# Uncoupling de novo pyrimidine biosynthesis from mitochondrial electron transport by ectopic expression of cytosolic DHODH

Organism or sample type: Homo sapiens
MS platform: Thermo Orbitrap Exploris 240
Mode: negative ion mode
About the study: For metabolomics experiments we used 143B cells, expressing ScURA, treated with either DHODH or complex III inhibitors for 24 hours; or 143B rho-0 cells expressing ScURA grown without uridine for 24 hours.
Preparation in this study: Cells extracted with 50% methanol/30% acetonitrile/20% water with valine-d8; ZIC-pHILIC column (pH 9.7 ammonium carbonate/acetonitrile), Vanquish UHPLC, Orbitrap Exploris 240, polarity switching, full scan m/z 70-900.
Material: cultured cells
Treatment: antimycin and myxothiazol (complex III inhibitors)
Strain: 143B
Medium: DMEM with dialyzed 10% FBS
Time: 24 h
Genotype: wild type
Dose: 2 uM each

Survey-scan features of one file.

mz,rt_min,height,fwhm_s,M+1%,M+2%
60.993,0.37,4.1e8,4,-,-
60.993,0.40,4.2e8,4,-,-
60.993,0.45,4.5e8,9,-,-
62.997,0.51,5.8e6,25,-,-
60.993,0.57,4.7e8,7,2,-
60.993,0.75,4.6e8,6,1,1
60.993,0.81,4.5e8,6,0,-
60.993,0.89,4.5e8,5,-,-
60.993,0.94,4.6e8,4,-,-
60.993,0.99,4.6e8,8,-,-
533.250,1.08,2.2e6,12,32,-
60.993,1.10,4.5e8,10,-,-
62.997,1.10,5.6e6,21,-,-
547.266,1.11,4.6e6,11,37,8
519.235,1.13,3.2e6,11,25,-
61.997,1.14,6.1e6,4,-,-
486.189,1.14,3.4e6,12,34,12
62.997,1.20,5.4e6,8,-,-
277.181,1.28,5.0e6,11,16,-
293.176,1.28,3.3e6,10,21,-
60.993,1.30,4.5e8,7,-,-
157.123,1.33,3.4e6,4,13,-
192.049,1.37,1.8e7,4,11,5
61.997,1.39,6.4e6,4,-,-
333.092,1.41,2.9e7,8,17,5
289.102,1.41,5.4e6,8,16,6
60.993,1.45,4.5e8,13,-,-
165.041,1.45,2.1e6,8,-,-
60.993,1.50,4.4e6,27,-,-
60.993,1.53,4.5e8,7,1,1
129.056,1.55,2.2e7,4,6,-
60.993,1.58,4.5e8,5,-,-
60.993,1.70,4.5e8,8,0,1
353.048,1.70,3.5e6,13,18,-
218.103,1.72,1.5e7,11,9,-
437.214,1.72,2.2e6,8,27,-
60.993,1.73,4.5e8,4,2,1
60.993,1.78,4.6e8,6,-,-
60.993,1.83,4.4e8,4,-,-
75.009,1.86,2.3e6,6,-,-
166.054,1.86,2.2e6,54,-,-
60.993,1.90,4.4e8,7,-,-
75.009,1.90,2.8e7,3,-,-
75.009,1.98,7.6e7,6,-,-
60.993,2.00,3.9e8,7,-,-
75.009,2.03,8.9e7,6,3,-
75.009,2.04,8.9e7,4,3,-
62.997,2.06,4.6e6,9,-,-
75.009,2.09,1.0e8,10,2,-
61.997,2.11,4.7e6,4,-,-
62.997,2.20,4.4e6,5,-,-
60.993,2.26,3.9e8,11,-,-
62.997,2.26,4.7e6,7,-,-
60.993,2.33,4.1e8,8,-,-
60.993,2.36,4.0e8,4,-,-
75.009,2.36,4.2e7,5,-,-
237.124,2.39,3.0e6,5,13,-
353.048,2.40,2.6e7,5,22,5
371.059,2.40,3.5e6,4,24,-
121.030,2.40,3.0e6,4,-,-
101.061,2.40,2.4e6,52,9,-
60.993,2.42,4.2e8,3,-,-
75.009,2.42,2.8e7,8,-,-
454.111,2.44,2.5e6,6,20,-
60.993,2.45,4.2e8,5,-,-
218.103,2.51,3.0e6,8,-,-
60.993,2.53,4.5e8,11,1,1
75.009,2.58,4.8e6,7,-,-
60.993,2.64,4.5e8,11,-,-
62.997,2.70,5.4e6,6,-,-
60.993,2.73,4.5e8,6,-,-
87.009,2.76,2.9e6,16,4,-
218.103,2.78,3.6e7,8,10,-
89.024,2.78,2.3e6,5,-,-
60.993,2.81,4.4e8,5,0,1
89.024,2.82,4.8e6,3,-,-
437.214,2.84,9.0e6,16,17,3
60.993,2.88,4.5e8,7,-,-
62.997,2.92,5.4e6,15,-,-
219.107,2.92,2.7e6,8,-,-
60.993,2.95,4.6e8,4,-,-
60.993,3.03,4.4e8,4,-,-
60.993,3.04,4.4e8,10,-,-
60.993,3.06,4.4e8,5,-,-
89.024,3.06,2.2e7,10,-,-
60.993,3.12,4.5e8,7,-,-
307.112,3.12,2.5e6,26,-,-
89.024,3.17,3.7e7,9,-,-
60.993,3.18,4.4e8,3,0,1
60.993,3.21,4.4e8,4,-,-
60.993,3.24,4.4e8,5,-,-
60.993,3.26,4.4e8,5,-,-
89.024,3.26,6.0e7,4,-,-
89.024,3.29,6.7e7,6,-,-
60.993,3.31,4.4e8,6,-,-
128.035,3.31,4.9e6,8,-,-
62.997,3.32,5.5e6,9,-,-
89.024,3.37,7.2e7,8,4,-
164.072,3.37,3.8e6,9,-,-
60.993,3.38,4.4e8,5,-,-
89.024,3.40,7.5e7,9,4,-
62.997,3.40,6.0e6,12,-,-
60.993,3.43,4.4e8,6,-,-
61.997,3.48,6.8e6,4,-,-
89.024,3.49,6.8e7,4,0,-
60.993,3.54,4.4e8,7,-,-
164.072,3.59,1.8e7,15,10,-
60.993,3.63,4.4e8,4,-,-
61.988,3.66,8.6e6,6,-,-
62.997,3.66,6.0e6,28,-,-
60.993,3.68,4.5e8,7,-,-
61.988,3.74,1.2e7,9,-,-
60.993,3.77,4.5e8,4,1,-
164.072,3.77,5.7e6,9,-,-
60.993,3.79,4.4e8,3,-,-
130.087,3.79,2.2e6,6,-,-
60.993,3.84,4.3e8,4,-,-
61.988,3.87,9.0e6,3,-,-
60.993,3.96,4.5e8,9,-,-
128.035,3.98,3.1e7,19,-,-
61.997,4.05,7.2e6,4,-,-
60.993,4.10,4.4e8,4,-,-
128.035,4.12,3.6e7,7,-,-
60.993,4.13,4.3e8,4,-,-
62.997,4.16,5.5e6,4,-,-
129.039,4.16,2.2e6,36,14,-
60.993,4.18,4.5e8,5,-,-
130.087,4.19,1.3e7,24,7,-
60.993,4.21,4.4e8,4,-,-
61.988,4.22,2.3e6,28,-,-
279.060,4.27,3.2e6,37,-,-
60.993,4.29,4.5e8,10,-,-
128.035,4.29,3.7e7,20,-,-
62.997,4.29,5.8e6,7,-,-
62.997,4.36,5.4e6,5,-,-
60.993,4.42,4.5e8,7,-,-
130.087,4.42,7.8e6,12,-,-
62.997,4.46,5.3e6,4,-,-
60.993,4.47,4.5e8,5,-,-
157.025,4.47,2.6e6,6,-,-
60.993,4.50,4.5e8,7,-,-
60.993,4.52,4.4e8,4,-,-
157.025,4.52,3.7e6,3,-,-
60.993,4.58,4.5e8,4,-,-
157.025,4.58,6.1e6,4,-,-
60.993,4.63,4.5e8,6,-,-
128.035,4.63,5.3e6,8,-,-
60.993,4.64,4.6e8,5,-,-
130.087,4.69,6.0e6,8,-,-
60.993,4.70,4.5e8,5,-,-
60.993,4.73,4.5e8,5,-,-
60.993,4.75,4.5e8,5,-,-
60.993,4.78,4.5e8,4,-,-
60.993,4.80,4.5e8,5,-,-
62.997,4.80,5.7e6,23,-,-
113.036,4.80,3.0e6,11,-,-
148.044,4.80,2.6e6,13,-,-
60.993,4.84,4.5e8,4,-,-
60.993,4.89,4.6e8,7,-,-
62.997,4.89,6.0e6,5,-,-
315.058,4.89,4.8e6,33,12,-
157.025,4.91,1.9e7,46,6,-
113.036,4.91,3.5e6,20,-,-
60.993,4.95,4.4e8,4,-,-
62.997,4.95,5.5e6,7,-,-
337.040,4.95,2.5e6,39,14,-
60.993,4.98,4.6e8,12,-,-
203.083,5.09,7.8e6,20,-,-
60.993,5.14,4.6e8,6,-,-
60.993,5.20,4.6e8,7,0,-
60.993,5.23,4.5e8,5,2,1
113.036,5.23,2.7e6,6,-,-
60.993,5.31,4.5e8,6,-,-
60.993,5.32,4.5e8,5,-,-
60.993,5.40,4.6e8,7,-,-
116.072,5.46,3.5e6,7,-,-
113.036,5.48,2.2e6,6,-,-
60.993,5.51,4.5e8,10,1,-
60.993,5.54,4.5e8,5,1,-
116.072,5.59,5.8e6,16,6,-
60.994,5.59,4.1e6,4,-,-
61.997,5.60,6.6e6,4,-,-
60.993,5.63,4.6e8,6,0,1
60.993,5.68,4.5e8,7,0,1
60.993,5.70,4.5e8,4,0,1
60.993,5.79,4.5e8,11,-,-
60.993,5.90,4.2e8,4,-,-
60.993,5.94,4.3e8,4,-,-
60.994,5.97,3.1e6,4,-,-
98.967,6.01,2.8e6,7,-,-
180.067,6.07,3.6e6,4,-,-
62.997,6.08,4.2e6,6,-,-
96.970,6.13,1.1e7,10,-,-
60.993,6.18,3.0e8,4,2,-
96.970,6.19,1.4e7,4,-,-
60.993,6.21,3.3e8,7,-,-
217.030,6.21,2.4e6,6,-,-
246.057,6.22,2.6e6,25,9,37
96.970,6.27,1.5e7,6,-,-
215.033,6.30,9.7e6,9,7,34
60.994,6.30,4.8e6,4,10,-
60.994,6.30,2.6e6,6,-,-
180.067,6.32,1.1e7,18,10,-
61.997,6.32,3.9e6,4,-,-
60.993,6.38,2.8e8,15,-,-
217.030,6.38,3.1e6,5,-,-
96.970,6.42,1.9e7,6,-,-
112.986,6.42,2.7e6,15,-,-
180.067,6.44,8.0e6,9,-,-
98.967,6.45,7.1e6,16,-,-
60.993,6.50,2.0e8,4,-,-
96.970,6.50,1.9e7,8,-,-
112.986,6.50,3.1e6,11,-,-
60.993,6.53,1.8e8,4,-,-
89.024,6.53,3.2e6,19,-,-
60.993,6.58,1.8e8,3,-,-
89.024,6.58,2.9e6,7,-,-
60.993,6.59,1.9e8,6,-,-
98.967,6.61,9.1e6,10,-,-
112.986,6.61,4.1e6,6,-,-
96.970,6.63,2.4e7,9,-,-
60.993,6.64,1.5e8,5,2,-
89.024,6.67,3.1e6,9,-,-
60.993,6.70,1.4e8,5,-,-
60.993,6.73,1.4e8,4,-,-
96.970,6.73,2.4e7,6,-,-
112.986,6.73,5.4e6,8,-,-
61.988,6.73,2.4e6,7,-,-
98.967,6.75,9.4e6,8,-,-
60.993,6.77,1.3e8,5,1,-
72.943,6.77,2.1e6,4,-,-
60.993,6.78,1.2e8,4,1,-
60.993,6.83,1.2e8,6,-,-
98.967,6.86,9.8e6,6,-,-
89.024,6.86,3.2e6,18,-,-
215.033,6.88,4.3e6,4,-,-
60.993,6.89,9.7e7,4,-,-
96.970,6.89,2.9e7,16,-,-
98.967,6.89,1.1e7,11,-,-
61.988,6.91,4.0e6,11,-,-
72.943,6.91,3.1e6,8,-,-
60.993,6.92,9.6e7,8,-,-
112.986,6.92,8.0e6,18,-,-
245.043,6.94,2.2e6,8,6,-
117.019,6.98,2.2e6,13,-,-
96.970,7.00,2.8e7,7,-,-
60.993,7.03,7.1e7,5,-,-
70.946,7.03,5.3e6,4,-,-
61.988,7.03,4.8e6,7,-,-
216.036,7.03,2.5e6,7,-,-
72.943,7.05,4.3e6,7,-,-
60.993,7.08,5.9e7,4,-,-
96.970,7.08,3.2e7,8,-,-
98.967,7.08,1.2e7,11,-,-
117.019,7.09,3.5e6,6,-,-
217.030,7.11,2.0e7,8,-,-
308.099,7.12,4.4e7,8,12,1
112.986,7.17,8.6e6,12,-,-
61.988,7.17,6.9e6,8,-,-
72.943,7.17,5.9e6,6,-,-
242.080,7.17,4.1e6,13,-,-
217.030,7.19,5.9e7,4,3,2
98.967,7.19,1.3e7,5,-,-
118.051,7.19,1.1e7,3,12,3
70.946,7.19,7.2e6,6,-,-
117.019,7.19,4.5e6,6,5,-
128.035,7.20,2.2e6,10,-,-
118.051,7.22,3.5e7,3,4,1
215.033,7.23,2.6e8,7,7,1
98.967,7.23,2.2e7,7,1,-
292.072,7.23,1.5e7,8,9,34
218.033,7.23,5.9e6,6,20,-
117.019,7.23,4.4e6,8,5,-
60.993,7.25,2.8e8,5,-,-
242.080,7.25,7.2e6,7,7,-
96.970,7.26,4.5e7,11,-,-
298.114,7.26,3.4e6,10,12,-
60.993,7.28,3.3e8,4,-,-
255.233,7.28,3.9e7,71,19,-
283.264,7.28,1.5e7,46,17,-
318.096,7.30,5.6e6,7,10,-
171.006,7.30,3.7e6,6,-,-
60.993,7.31,3.7e8,4,-,-
96.970,7.31,2.5e7,6,-,-
88.040,7.33,2.9e6,4,-,-
124.007,7.34,4.7e6,9,-,-
60.993,7.36,3.9e8,6,2,1
98.967,7.36,6.6e6,4,-,-
195.051,7.36,3.3e6,10,6,-
145.062,7.36,2.3e6,3,-,-
89.024,7.39,5.2e6,31,-,-
124.007,7.39,4.8e6,4,-,-
179.056,7.39,2.7e6,9,10,-
71.014,7.39,2.3e6,15,-,-
60.993,7.40,3.9e8,4,2,1
88.040,7.40,4.5e6,6,-,-
60.993,7.42,4.0e8,7,2,1
96.970,7.42,1.4e7,16,-,-
98.967,7.42,6.0e6,12,-,-
61.988,7.43,3.7e6,29,-,-
145.062,7.45,3.0e7,5,-,-
664.118,7.45,3.5e6,10,28,-
325.125,7.47,1.7e7,10,13,3
61.997,7.47,6.0e6,6,-,-
61.997,7.50,6.4e6,4,-,-
188.056,7.50,3.5e6,4,-,-
60.994,7.51,3.2e6,12,-,-
60.993,7.54,4.3e8,10,2,1
145.062,7.54,9.3e7,6,5,-
60.993,7.57,4.3e8,3,-,-
188.056,7.57,7.0e6,5,-,-
145.062,7.59,1.1e8,7,5,1
98.967,7.59,3.3e6,25,-,-
313.113,7.59,2.6e6,15,-,-
127.051,7.59,2.4e6,7,-,-
291.131,7.62,2.5e6,9,-,-
60.993,7.64,4.4e8,7,-,-
94.981,7.64,1.1e7,7,-,-
662.102,7.64,5.5e6,21,23,6
60.993,7.70,4.4e8,4,-,-
146.046,7.70,3.4e7,13,-,-
60.993,7.71,4.2e8,4,-,-
96.970,7.71,8.7e6,7,-,-
188.056,7.71,7.7e6,5,-,-
60.993,7.73,4.3e8,4,-,-
306.077,7.73,7.4e7,29,-,-
60.993,7.74,4.3e8,5,-,-
60.993,7.76,4.4e8,4,-,-
308.072,7.76,3.3e6,28,-,-
307.080,7.78,9.0e6,28,11,-
94.981,7.78,5.6e6,9,-,-
60.993,7.79,4.4e8,4,-,-
112.986,7.79,2.1e6,24,-,-
182.059,7.81,2.4e6,8,-,-
613.160,7.81,2.1e6,14,19,-
188.056,7.82,1.3e7,7,8,-
174.041,7.82,3.1e6,4,-,-
60.993,7.85,4.6e8,6,0,1
61.997,7.85,6.9e6,4,-,-
60.993,7.90,4.4e8,4,-,-
146.046,7.92,7.7e7,6,-,-
60.993,7.93,4.3e8,4,-,-
214.049,7.93,7.7e6,10,6,-
182.059,7.93,2.9e6,7,-,-
104.035,7.93,2.9e6,5,-,-
128.035,7.93,2.3e6,21,-,-
104.035,7.98,4.0e6,9,-,-
74.025,7.98,2.8e6,6,-,-
60.993,7.99,4.5e8,7,-,-
146.046,7.99,7.8e7,8,5,1
329.112,7.99,3.3e6,11,14,-
96.970,8.02,1.3e7,9,-,-
244.059,8.02,8.1e6,10,8,-
74.025,8.02,3.0e6,8,-,-
182.059,8.04,6.0e6,9,5,-
60.993,8.05,4.1e8,4,-,-
60.993,8.07,4.3e8,4,-,-
60.993,8.10,4.4e8,4,-,-
60.993,8.12,4.4e8,7,-,-
174.041,8.12,1.3e7,13,7,-
62.997,8.12,5.4e6,20,-,-
174.088,8.12,3.3e6,5,-,-
132.030,8.12,3.2e6,7,-,-
174.088,8.16,3.9e6,7,6,-
132.030,8.19,3.9e6,15,-,-
300.049,8.21,2.5e6,10,13,-
62.997,8.26,5.2e6,6,-,-
60.993,8.27,4.4e8,4,-,-
147.030,8.35,4.4e6,7,-,-
60.993,8.37,4.4e8,3,0,1
60.993,8.40,4.4e8,4,0,1
60.993,8.47,4.5e8,9,-,-
62.997,8.47,5.7e6,8,-,-
606.074,8.50,6.2e7,12,19,5
67.342,8.50,3.2e6,11,-,-
96.970,8.52,1.2e7,6,-,-
302.534,8.52,4.2e6,12,30,-
117.019,8.54,2.0e7,19,5,1
147.030,8.55,6.3e6,12,-,-
168.991,8.55,2.6e6,4,-,-
338.988,8.55,2.4e6,6,-,-
426.022,8.55,2.2e6,14,-,-
60.993,8.58,4.4e8,6,1,-
266.968,8.58,3.6e6,7,-,-
96.970,8.61,7.7e7,8,-,-
78.959,8.61,5.5e6,7,-,-
62.997,8.63,5.3e6,8,-,-
60.993,8.66,4.5e8,3,-,-
414.845,8.68,2.4e6,34,-,-
512.823,8.69,4.1e6,19,8,-
60.993,8.72,4.4e8,17,-,-
78.959,8.72,2.0e7,7,-,-
62.997,8.72,5.2e6,20,-,-
96.970,8.75,2.0e8,8,-,-
78.959,8.80,3.2e7,5,-,-
96.970,8.83,2.7e8,5,-,-
158.925,8.86,5.5e6,14,-,-
174.957,8.86,2.5e6,30,-,-
96.972,8.86,2.4e6,7,-,-
194.946,8.88,2.5e8,14,0,2
